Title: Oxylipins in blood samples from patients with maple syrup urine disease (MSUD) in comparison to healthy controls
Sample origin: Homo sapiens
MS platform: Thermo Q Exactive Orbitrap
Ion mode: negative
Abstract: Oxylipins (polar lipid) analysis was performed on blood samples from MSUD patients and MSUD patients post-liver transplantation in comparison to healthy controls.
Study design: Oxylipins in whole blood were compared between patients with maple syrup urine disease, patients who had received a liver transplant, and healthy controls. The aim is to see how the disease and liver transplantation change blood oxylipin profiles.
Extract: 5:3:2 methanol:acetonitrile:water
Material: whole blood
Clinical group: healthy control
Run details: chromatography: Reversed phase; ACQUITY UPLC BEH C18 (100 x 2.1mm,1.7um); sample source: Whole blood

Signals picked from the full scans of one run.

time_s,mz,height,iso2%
176,684.318,1.5e5,-
176,437.162,1.4e5,-
176,191.883,1.3e5,-
176,574.279,2.0e5,-
176,640.291,1.3e5,-
176,578.311,9.7e4,-
176,439.234,6.7e4,-
176,565.302,6.2e4,-
177,273.128,7.1e4,-
177,127.075,6.2e4,-
178,160.975,1.9e5,-
178,283.109,2.3e5,-
178,241.106,1.9e5,-
178,399.221,1.1e5,-
178,450.167,5.4e4,-
178,155.107,5.3e4,-
178,273.117,5.7e4,-
179,448.307,2.0e5,-
179,556.234,9.8e4,-
180,213.149,2.6e5,-
180,160.975,1.8e5,-
180,179.071,8.8e4,-
180,524.244,1.3e5,-
180,488.244,7.9e4,-
180,355.249,6.8e4,-
180,343.130,1.9e5,-
180,528.264,1.6e5,-
180,538.223,1.1e5,-
180,613.360,9.0e4,-
180,263.628,8.6e4,-
180,167.107,5.3e4,-
182,681.153,1.5e5,-
182,502.223,1.2e5,-
182,649.143,9.6e4,-
182,486.228,7.5e4,-
182,465.209,5.4e4,-
182,265.192,5.3e4,-
182,510.284,1.5e5,-
182,165.091,8.9e4,-
182,299.187,6.8e4,-
182,459.191,5.6e4,-
182,353.234,4.7e5,-
182,397.221,4.2e5,-
182,249.117,1.8e5,-
182,530.253,1.1e5,-
182,365.210,1.1e5,-
182,387.193,7.6e4,-
183,349.202,5.0e5,-
183,365.197,4.0e5,-
183,656.287,4.0e5,11
183,672.318,2.9e5,-
183,476.244,2.5e5,-
183,311.666,1.9e5,-
183,539.250,1.5e5,-
183,474.228,9.9e4,-
183,290.198,8.6e4,-
183,354.993,6.9e4,-
183,678.269,6.7e4,-
183,255.160,5.7e4,-
183,624.339,2.0e5,-
183,251.129,1.5e5,-
183,211.134,9.0e4,-
183,261.117,1.1e5,-
184,465.249,1.1e5,-
184,295.228,1.1e5,-
184,484.328,8.6e4,-
184,664.310,7.5e4,-
184,567.318,7.4e4,-
184,307.192,7.2e4,-
184,255.631,6.1e4,-
184,188.951,6.0e4,-
184,586.293,6.0e4,-
184,297.047,5.9e4,-
185,241.144,2.7e5,-
185,195.102,2.1e5,-
185,261.074,1.1e5,-
186,327.135,3.4e5,-
186,281.140,1.5e5,-
186,184.079,7.0e4,-
186,307.080,6.2e4,-
186,343.130,2.5e5,-
186,511.291,1.5e5,-
186,367.159,1.4e5,-
186,610.360,9.5e4,-
186,329.086,9.3e4,-
186,476.183,8.3e4,-
186,654.271,5.3e4,-
186,331.177,1.1e5,-
187,311.223,3.0e5,-
187,461.221,8.7e4,-
187,190.882,7.9e4,-
188,508.268,4.8e5,-
188,221.118,3.3e5,-
188,522.261,1.7e5,28
188,594.260,1.7e5,-
188,600.277,1.5e5,-
188,500.279,1.3e5,-
188,562.271,1.1e5,-
188,578.282,6.1e4,-
188,564.227,6.0e4,-
